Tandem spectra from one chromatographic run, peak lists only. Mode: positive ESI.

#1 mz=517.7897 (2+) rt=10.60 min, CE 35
Large (over 10%) at m/z 838.450 517.790 173.456 173.466 169.133 839.452 585.309 781.426 821.902 536.735 197.128 687.221 900.726 199.425 451.236 305.842 169.344 169.427 110.469 150.039 156.609 183.908 191.820 171.403 111.443 127.086 138.799 146.742.

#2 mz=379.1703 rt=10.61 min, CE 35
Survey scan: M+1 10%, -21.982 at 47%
Large (over 10%) at m/z 379.170.
Small (up to 10%) at m/z 277.126 89.059 70.065 221.945 130.075 278.823 264.077 67.059.

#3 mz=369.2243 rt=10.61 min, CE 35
Large (over 10%) at m/z 70.065 72.080 160.806 328.036 248.110 125.072 136.161.

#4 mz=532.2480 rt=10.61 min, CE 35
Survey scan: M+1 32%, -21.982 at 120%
Large (over 10%) at m/z 532.248.
Small (up to 10%) at m/z 319.137 487.227 378.174 332.034 101.962 75.901.

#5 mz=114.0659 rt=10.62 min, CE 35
Large (over 10%) at m/z 114.066 58.893 67.057.

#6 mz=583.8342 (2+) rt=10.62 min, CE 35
Large (over 10%) at m/z 173.462 583.828 145.133 196.368 488.772 628.018 910.062 826.022 850.337 236.109 273.277 400.303 467.530 195.528 175.764 171.166 152.327 169.950 120.463 118.449 118.968 111.738.

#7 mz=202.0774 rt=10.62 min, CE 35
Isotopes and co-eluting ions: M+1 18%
Large (over 10%) at m/z 202.077.
Small (up to 10%) at m/z 57.007 104.950 63.081 157.941 142.866 123.060 126.850.

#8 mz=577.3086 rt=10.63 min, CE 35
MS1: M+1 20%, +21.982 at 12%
Large (over 10%) at m/z 577.309 503.524 113.071 137.893 103.138 237.134 334.168 574.127 185.103 248.844.

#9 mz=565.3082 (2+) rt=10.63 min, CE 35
Large (over 10%) at m/z 753.432 173.465 173.455 640.385 548.337 273.859 257.058 425.437 488.089 212.102 375.987 135.242 133.085 178.641 195.453 137.721 179.212 159.061 159.863 131.508 131.709 122.003 134.754 121.442 108.009 117.320 110.401.

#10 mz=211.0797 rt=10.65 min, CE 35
Large (over 10%) at m/z 211.080 59.005 149.090 136.844 64.065.

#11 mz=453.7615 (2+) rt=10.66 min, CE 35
Large (over 10%) at m/z 453.761 173.461 147.359 147.368 710.394 147.341 169.133 541.660 147.350 740.573 194.127 147.377 391.779 246.797 147.323 147.212 143.868 141.390 147.331 106.657 125.879 112.988 95.619 111.723 108.107 114.317 104.356 103.507.

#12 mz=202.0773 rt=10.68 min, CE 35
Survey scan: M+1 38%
Large (over 10%) at m/z 202.077.
Small (up to 10%) at m/z 173.458 187.592 65.153 94.908 58.065 115.617 98.759 113.667 107.592 60.655.

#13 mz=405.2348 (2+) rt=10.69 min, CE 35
Large (over 10%) at m/z 613.341 173.457 169.133 712.406 337.631 607.410 245.118 426.083 227.419 260.647 377.244 250.131 197.721 176.708 198.220 158.129 116.664 140.591 161.216 112.228 115.905 142.349 152.273 114.394 127.369 136.132 134.052 101.050.

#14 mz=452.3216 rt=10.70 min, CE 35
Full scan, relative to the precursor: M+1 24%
Large (over 10%) at m/z 70.065 211.155 268.175 436.267 139.861 318.198 73.901 285.313 99.060 129.913 138.008 207.167.

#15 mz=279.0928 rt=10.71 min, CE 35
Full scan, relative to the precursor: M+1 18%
Large (over 10%) at m/z 173.460 113.703 252.265 72.815 63.643 60.525 176.722 81.772 62.513 63.970 88.997.

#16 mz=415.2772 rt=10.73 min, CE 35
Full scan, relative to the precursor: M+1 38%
Large (over 10%) at m/z 415.278 72.081 70.065 191.073 73.968 141.882 221.887.

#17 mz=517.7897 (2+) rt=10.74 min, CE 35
Large (over 10%) at m/z 173.461 517.789 169.133 838.451 781.434 155.081 929.414 414.110 942.354 300.056 861.089 942.930 879.822 457.639 127.086 181.432 248.856 222.575 122.741.
Small (up to 10%) at m/z 141.012 127.498 148.058 122.446 133.804 104.906.

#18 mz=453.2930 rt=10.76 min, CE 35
Large (over 10%) at m/z 453.293 70.065 156.073.
Small (up to 10%) at m/z 259.980 153.828 147.926 80.082.

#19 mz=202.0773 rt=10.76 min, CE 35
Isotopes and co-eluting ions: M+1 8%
Large (over 10%) at m/z 202.077.
Small (up to 10%) at m/z 70.065 181.821 72.080.

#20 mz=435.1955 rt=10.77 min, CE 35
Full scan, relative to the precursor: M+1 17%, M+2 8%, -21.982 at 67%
Large (over 10%) at m/z 435.195.
Small (up to 10%) at m/z 307.137 390.174 320.233 427.095 112.057 201.934.

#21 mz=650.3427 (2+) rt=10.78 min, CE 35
Large (over 10%) at m/z 173.461 650.339 753.434 171.076 173.451 640.384 143.081 632.300 343.161 1134.727 144.183.
Small (up to 10%) at m/z 255.812 193.396 173.488 146.449 125.526 151.148 136.515 118.364 118.018.

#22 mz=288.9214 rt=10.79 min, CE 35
Large (over 10%) at m/z 171.137 90.976 57.070 129.102 84.080 70.065 237.907 151.905.

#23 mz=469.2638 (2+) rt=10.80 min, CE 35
Large (over 10%) at m/z 173.463 585.308 173.454 391.220 573.907 437.261 524.613 896.135 545.897 832.819 637.820 473.251 242.250 224.499 214.867 200.344 124.946 130.754 129.045.
Small (up to 10%) at m/z 114.458 104.156.

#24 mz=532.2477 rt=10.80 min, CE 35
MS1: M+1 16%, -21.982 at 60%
Large (over 10%) at m/z 532.247.
Small (up to 10%) at m/z 390.174 450.110 404.189 482.504 414.150 107.115 106.128 239.755.

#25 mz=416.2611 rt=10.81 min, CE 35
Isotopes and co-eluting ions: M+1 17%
Large (over 10%) at m/z 416.261 70.065 211.119 165.915 134.943.

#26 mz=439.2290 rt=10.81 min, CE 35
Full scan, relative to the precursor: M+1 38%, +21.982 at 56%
Large (over 10%) at m/z 70.065 439.230 127.086 155.081 386.040 107.902 213.826 268.126 76.969.

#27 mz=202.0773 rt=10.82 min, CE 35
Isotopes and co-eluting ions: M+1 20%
Large (over 10%) at m/z 202.077.
Small (up to 10%) at m/z 72.081 102.091 101.054 132.832 91.063.

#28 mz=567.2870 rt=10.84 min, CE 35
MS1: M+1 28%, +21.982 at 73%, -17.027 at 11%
Large (over 10%) at m/z 567.287 127.086 147.364 173.462 147.355 147.346 171.076 147.374 173.455 147.336 113.380 314.527 309.597 220.608.

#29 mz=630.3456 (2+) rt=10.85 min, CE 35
Large (over 10%) at m/z 630.344 838.451 173.460 147.356 147.364 359.928.
Small (up to 10%) at m/z 147.346 147.375 455.149 1096.644 437.246 245.993 208.285 576.717 298.450 281.200 226.321 396.177 605.325 195.729 278.312 264.392 170.617 137.218 172.123 113.336 147.338 119.030.

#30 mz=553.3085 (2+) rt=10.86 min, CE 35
Large (over 10%) at m/z 781.433 724.410 147.359 173.456 173.463 147.367 147.349 1032.656 780.450 391.370 147.339 446.910 367.773 395.954 198.237 169.132 201.550 167.716 119.330 151.993 142.947 147.329 136.079 128.845 147.376 128.701 113.389 156.170.

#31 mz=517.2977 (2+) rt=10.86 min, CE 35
Large (over 10%) at m/z 173.457 155.081 127.086 517.296 780.443 613.337 173.466 169.133 439.751 226.117 937.520 718.155 710.393 435.987 556.318 173.471 231.654 125.287 226.354 273.090 373.395 461.974 132.427 134.458 118.052 132.397.
Small (up to 10%) at m/z 133.133 106.198.

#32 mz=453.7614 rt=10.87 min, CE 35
Large (over 10%) at m/z 70.065 86.060 127.087.

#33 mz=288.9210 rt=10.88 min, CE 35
Large (over 10%) at m/z 90.976 57.070 171.137 254.245 220.934 219.896.

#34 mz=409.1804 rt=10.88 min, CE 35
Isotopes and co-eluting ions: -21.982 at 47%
Large (over 10%) at m/z 409.180 332.349 257.923.
Small (up to 10%) at m/z 210.238 403.148 324.227 370.132 127.874 114.988 201.804 389.945.

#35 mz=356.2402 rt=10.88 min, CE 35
Large (over 10%) at m/z 356.240 70.065 211.118 72.081 129.101 301.246 277.069 304.914 142.870 96.053 91.921.

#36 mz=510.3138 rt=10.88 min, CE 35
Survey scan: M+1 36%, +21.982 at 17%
Large (over 10%) at m/z 510.313 70.065.
Small (up to 10%) at m/z 127.086 503.530 190.906 198.202.

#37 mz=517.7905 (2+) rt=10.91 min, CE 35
Large (over 10%) at m/z 517.791 173.457 613.340 169.133 127.086 155.081 712.409 866.484 252.626 490.313 882.984 169.096 336.976 472.729 288.693 316.452 196.276 482.017 183.223 205.642 158.447 136.727 113.171 111.530 102.568 110.472.

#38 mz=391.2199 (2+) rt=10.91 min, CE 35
Large (over 10%) at m/z 173.457 585.310 169.133 149.023 173.467 586.318 684.379 306.075 398.240 595.843 202.215 261.742 170.136 127.086 131.588 108.147 108.064 114.004.
Small (up to 10%) at m/z 101.380 92.961 92.544.

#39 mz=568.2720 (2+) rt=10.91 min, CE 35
Large (over 10%) at m/z 568.271 173.459 127.086 414.198 244.129.
Small (up to 10%) at m/z 155.081 511.250 493.239 794.457 665.026 362.145 245.638 339.492 339.166 203.939 276.578 281.010 251.628 199.644 128.043 122.871 115.506 137.887 108.390 131.876 111.874 107.214.

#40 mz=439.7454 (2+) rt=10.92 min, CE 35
Large (over 10%) at m/z 173.462 127.086 315.618 284.660 213.341 288.508 271.279 250.619 260.422 206.180 162.793 133.342 110.772 125.946 104.905 112.923 111.297 98.784 103.078 95.104.

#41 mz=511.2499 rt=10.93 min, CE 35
Large (over 10%) at m/z 70.065 511.250 242.212 130.849 414.361 87.907 383.193 74.953 98.092 286.140.

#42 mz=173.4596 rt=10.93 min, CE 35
Large (over 10%) at m/z 173.457 52.228 75.264 58.084 123.640 53.862 111.573 160.981.
Small (up to 10%) at m/z 91.235 58.246.

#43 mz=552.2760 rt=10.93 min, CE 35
Large (over 10%) at m/z 552.276 382.209 171.076 89.059 340.324 89.962 413.438 328.889 538.707 217.953 76.883 308.829.

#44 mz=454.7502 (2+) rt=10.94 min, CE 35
Large (over 10%) at m/z 129.102 454.750 147.357 780.397 147.366 681.332 173.458 811.437 652.072 503.781 368.056 147.338 316.449 306.998 147.375 265.871 849.475 505.449 261.604 354.666 269.903 221.852 172.055 191.760 193.207 159.744 147.312 147.347.

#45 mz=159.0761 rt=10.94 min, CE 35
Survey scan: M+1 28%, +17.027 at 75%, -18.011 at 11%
Large (over 10%) at m/z 70.065 113.070 159.076 83.060 88.945.

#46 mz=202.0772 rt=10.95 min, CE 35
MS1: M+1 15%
Large (over 10%) at m/z 202.077.
Small (up to 10%) at m/z 72.080 105.878 167.792 113.068 75.015.

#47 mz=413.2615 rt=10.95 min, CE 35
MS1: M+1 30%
Large (over 10%) at m/z 413.262 129.102 115.087 285.154 70.065 101.071 171.076 129.066 287.831 87.910 136.150 70.917 74.906 67.094.

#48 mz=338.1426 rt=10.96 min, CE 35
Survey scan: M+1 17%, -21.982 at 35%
Large (over 10%) at m/z 338.142.
Small (up to 10%) at m/z 173.457 147.352 173.465 147.361 147.343 147.371 147.324 332.590 227.116 134.424 147.381 147.333 134.154 68.297 141.673 94.771.

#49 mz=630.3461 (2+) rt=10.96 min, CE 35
Large (over 10%) at m/z 630.346 173.457 878.483 173.468 866.485 935.503 932.674 169.133 229.323 226.118 496.236 380.043.
Small (up to 10%) at m/z 214.966 175.124 262.214 274.011 204.382 140.212 149.789 188.386 135.510 140.419 161.726 120.439 169.652 121.569 114.397 115.092.

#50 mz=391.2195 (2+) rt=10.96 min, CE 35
Large (over 10%) at m/z 173.464 173.454 585.309 149.023 558.611 169.133 292.660 310.523 198.895 249.359 132.437 118.447 116.476 132.321 131.413 108.549 127.035.
Small (up to 10%) at m/z 109.776 94.255 93.680 86.021 85.178.

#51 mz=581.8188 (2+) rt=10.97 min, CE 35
Large (over 10%) at m/z 781.429 581.818 838.447 173.460 147.362 147.343 147.353 517.788 268.175 147.372 536.065 382.209 190.446 147.380 255.545 546.304 325.188 941.287 134.709 153.139 164.367 191.711 126.632 131.371 111.213.

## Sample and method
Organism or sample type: Homo sapiens
Mass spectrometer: Obitrap ID-X Tribrid
Study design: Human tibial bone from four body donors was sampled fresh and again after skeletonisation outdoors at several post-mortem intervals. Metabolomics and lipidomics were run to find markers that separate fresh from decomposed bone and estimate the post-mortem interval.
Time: 790 days post-mortem
Clinical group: deceased body donor
Decomposition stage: Skeletonised
Method: HILIC, positive ESI, metabolomics
Material: tibial bone
Project: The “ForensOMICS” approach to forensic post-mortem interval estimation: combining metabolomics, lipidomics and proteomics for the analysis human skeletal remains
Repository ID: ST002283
